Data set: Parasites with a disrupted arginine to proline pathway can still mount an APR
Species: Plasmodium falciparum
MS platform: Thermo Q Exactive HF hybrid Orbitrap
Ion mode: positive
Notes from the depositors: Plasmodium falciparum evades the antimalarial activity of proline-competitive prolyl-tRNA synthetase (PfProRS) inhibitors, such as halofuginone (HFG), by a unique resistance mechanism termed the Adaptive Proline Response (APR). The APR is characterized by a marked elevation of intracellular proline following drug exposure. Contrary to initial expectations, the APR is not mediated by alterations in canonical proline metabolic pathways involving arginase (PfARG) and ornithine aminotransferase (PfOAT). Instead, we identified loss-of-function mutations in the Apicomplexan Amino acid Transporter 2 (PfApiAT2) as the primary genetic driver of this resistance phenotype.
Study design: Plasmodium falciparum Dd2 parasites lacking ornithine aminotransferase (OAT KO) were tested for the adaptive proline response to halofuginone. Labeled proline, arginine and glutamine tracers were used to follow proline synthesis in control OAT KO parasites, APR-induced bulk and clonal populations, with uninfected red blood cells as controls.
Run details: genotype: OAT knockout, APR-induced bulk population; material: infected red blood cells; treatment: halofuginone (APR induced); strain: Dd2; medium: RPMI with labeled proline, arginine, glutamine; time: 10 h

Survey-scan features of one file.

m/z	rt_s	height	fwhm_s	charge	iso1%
158.027	79	1.4e6	2	-	-
216.085	79	8.3e5	18	-	-
141.000	79	5.0e5	2	-	-
195.088	79	1.1e6	1	-	-
141.000	80	4.3e5	2	-	-
100.076	81	3.9e6	1	-	-
436.399	81	6.5e5	5	1	24
171.149	82	4.4e5	3	-	-
408.367	83	2.3e6	5	1	22
195.088	83	1.4e6	5	-	-
488.324	83	1.0e6	5	1	23
380.336	83	8.7e5	6	1	20
265.003	83	8.5e5	12	-	-
533.383	83	5.7e5	5	1	26
460.293	83	1.1e6	6	1	21
141.000	84	4.1e5	2	-	-
171.149	84	4.8e5	2	-	-
265.003	84	2.5e6	3	1	4
186.221	84	1.1e6	7	-	-
74.096	85	2.7e6	2	-	-
118.065	85	5.9e5	10	-	-
201.232	85	5.4e5	2	-	-
163.133	85	4.1e5	6	-	-
153.077	86	5.3e5	36	-	-
74.096	86	2.3e6	3	-	-
125.090	87	1.5e6	2	-	-
195.088	87	1.5e6	2	1	10
199.188	88	7.4e5	3	1	6
171.149	88	5.0e5	4	-	-
102.128	88	3.4e6	1	-	-
118.065	88	5.4e5	3	-	-
158.027	88	1.2e6	2	-	-
102.128	89	3.3e6	1	1	8
74.096	89	1.9e6	5	-	-
125.090	89	1.5e6	3	-	-
452.394	89	5.3e5	3	1	27
424.362	89	4.7e5	3	1	24
158.027	90	1.3e6	3	-	-
141.000	90	4.4e5	2	-	-
102.128	90	3.2e6	3	-	-
250.987	91	1.9e6	8	-	-
171.149	91	4.7e5	5	-	-
195.088	92	1.3e6	5	-	-
194.154	92	5.2e5	147	-	-
125.090	93	1.4e6	1	-	-
216.085	93	7.2e5	4	-	-
102.128	93	2.5e6	4	-	-
118.065	93	5.4e5	6	-	-
163.133	93	4.1e5	11	-	-
141.000	94	4.4e5	3	-	-
74.096	94	1.4e6	2	-	-
158.027	94	1.1e6	2	-	-
171.149	94	4.2e5	2	-	-
424.362	95	1.2e6	2	1	24
504.320	95	9.6e5	3	1	24
429.318	95	4.1e5	3	1	30
74.096	95	1.1e6	3	-	-
158.027	97	9.9e5	2	-	-
125.090	98	1.5e6	23	-	-
74.096	98	9.0e5	13	-	-
792.670	98	3.9e5	4	-	-
766.654	99	6.5e5	4	1	50
758.220	99	5.9e5	4	1	67
686.570	100	7.9e5	4	-	-
684.201	100	7.8e5	5	1	61
640.588	100	4.5e5	4	-	-
610.183	101	1.1e6	5	1	49
638.571	102	2.2e6	5	1	44
687.574	102	3.8e5	5	-	-
536.165	102	1.1e6	5	1	38
610.539	102	7.7e5	5	1	43
663.453	102	7.4e5	4	1	49
636.555	102	2.6e6	5	1	44
634.540	102	1.9e6	4	1	44
660.555	102	1.6e6	4	1	44
658.539	102	1.0e6	5	1	46
612.555	102	8.9e5	4	1	40
662.572	102	6.4e5	5	-	-
367.335	102	5.9e5	10	-	-
684.555	102	5.0e5	5	1	46
339.289	103	2.0e6	6	1	20
468.389	103	1.2e6	2	1	26
632.524	103	6.6e5	5	1	47
337.273	103	4.6e5	7	1	23
341.304	103	4.3e5	8	1	22
447.346	103	9.3e5	5	1	32
637.304	103	3.4e6	5	1	35
682.362	103	4.2e5	6	-	-
149.023	104	1.7e6	2	-	-
419.315	104	4.3e5	5	1	28
371.315	104	4.9e5	5	-	-
336.325	104	4.0e5	5	1	28
391.283	105	3.3e6	5	1	25
409.183	105	6.9e5	5	1	18
656.337	105	4.7e5	5	-	-
383.330	105	2.0e6	5	1	25
249.185	105	6.4e5	5	-	-
356.279	105	4.0e5	5	1	21
377.228	105	3.7e5	5	-	-
363.252	106	1.0e6	5	1	24
403.305	106	5.3e5	5	-	-
171.138	106	1.5e6	5	1	12
530.441	106	7.5e5	7	-	-
271.274	106	4.0e5	4	1	17
526.410	107	6.5e5	7	-	-
528.426	107	2.1e6	7	-	-
482.456	108	5.5e5	4	1	31
205.086	108	3.7e5	4	-	-
149.023	108	2.5e6	6	1	8
172.115	108	1.7e6	6	-	-
502.410	108	1.3e6	7	1	28
279.158	108	1.1e6	4	1	16
251.046	108	1.1e6	4	-	-
529.429	108	6.8e5	7	-	-
604.405	108	5.5e5	5	1	34
590.389	108	4.8e5	4	1	32
313.143	108	4.4e5	4	1	17
196.170	108	3.5e6	12	-	-
163.075	108	2.4e6	4	1	11
343.153	108	8.9e5	3	1	19
713.654	108	5.8e5	3	-	-
170.096	108	5.5e5	4	1	13
116.053	108	5.3e5	4	-	-
425.304	108	4.5e5	4	1	32
531.407	110	2.4e6	3	1	29
229.143	110	7.7e5	7	1	13
327.077	110	7.2e5	3	-	-
512.415	110	6.9e5	3	1	32
478.316	110	6.1e5	4	-	-
576.373	110	5.7e5	3	1	30
493.388	110	4.5e5	5	1	38
269.247	110	4.4e5	4	1	20
255.231	110	4.0e5	4	-	-
512.300	110	1.8e6	4	1	32
447.383	110	1.4e6	4	1	32
546.285	110	1.1e6	3	1	37
476.358	110	7.1e5	3	1	30
683.607	110	6.8e5	3	1	51
149.060	110	5.3e5	3	-	-
76.179	110	4.7e5	3	-	-
438.227	110	4.9e5	4	-	-
462.342	110	4.1e5	4	1	23
707.605	110	6.8e5	2	1	52
730.681	110	4.4e5	4	1	59
448.326	110	4.3e5	4	1	24
657.592	111	2.8e6	4	1	41
638.571	111	1.1e6	3	1	39
313.273	111	9.6e5	4	-	-
612.555	111	8.6e5	3	1	38
636.555	111	8.1e5	3	1	45
610.539	111	3.8e5	3	1	46
270.279	111	1.1e6	3	1	18
227.200	112	3.8e5	6	-	-
223.988	112	1.1e6	4	1	8
284.221	112	5.1e5	4	-	-
149.096	112	4.2e5	9	-	-
393.285	112	2.9e6	5	1	21
250.987	112	1.5e6	6	-	-
421.317	112	5.7e5	3	1	27
376.259	113	1.1e6	5	1	18
203.091	113	9.2e5	5	1	10
699.602	113	7.2e5	6	1	44
277.128	113	2.4e6	4	1	13
157.049	113	6.7e5	5	-	-
729.649	113	6.0e5	3	1	48
345.226	113	4.8e5	3	1	21
219.195	113	4.0e5	4	-	-
158.027	114	1.3e6	21	-	-
723.600	114	7.9e5	3	-	-
77.956	115	1.2e6	1	-	-
329.004	115	4.6e5	5	-	-
299.185	115	4.5e5	4	1	17
327.007	115	4.4e5	5	-	-
630.617	115	3.3e6	3	1	42
646.612	115	3.0e6	3	1	48
77.956	115	1.7e6	3	-	-
650.644	115	1.4e6	3	1	53
98.984	115	1.2e6	4	-	-
628.601	115	1.1e6	3	1	54
77.957	115	9.6e5	3	-	-
211.109	115	8.3e5	3	-	-
156.138	115	8.2e5	3	1	11
78.068	115	8.1e5	3	-	-
746.676	115	7.8e5	4	1	43
317.195	115	7.4e5	3	1	19
174.149	115	6.8e5	3	-	-
329.149	115	4.8e5	5	1	17
175.403	115	4.8e5	3	-	-
78.068	115	4.6e5	3	-	-
632.634	115	4.3e5	2	1	50
620.596	116	9.6e5	3	1	49
604.603	116	3.9e5	3	1	49
622.613	116	1.1e6	3	1	44
496.244	116	3.8e5	3	-	-
432.191	117	4.7e5	3	1	32
417.336	117	6.7e5	3	1	26
401.341	117	1.0e6	3	1	28
178.086	117	6.9e5	3	1	12
210.112	117	6.4e5	3	1	15
115.075	117	6.1e5	4	-	-
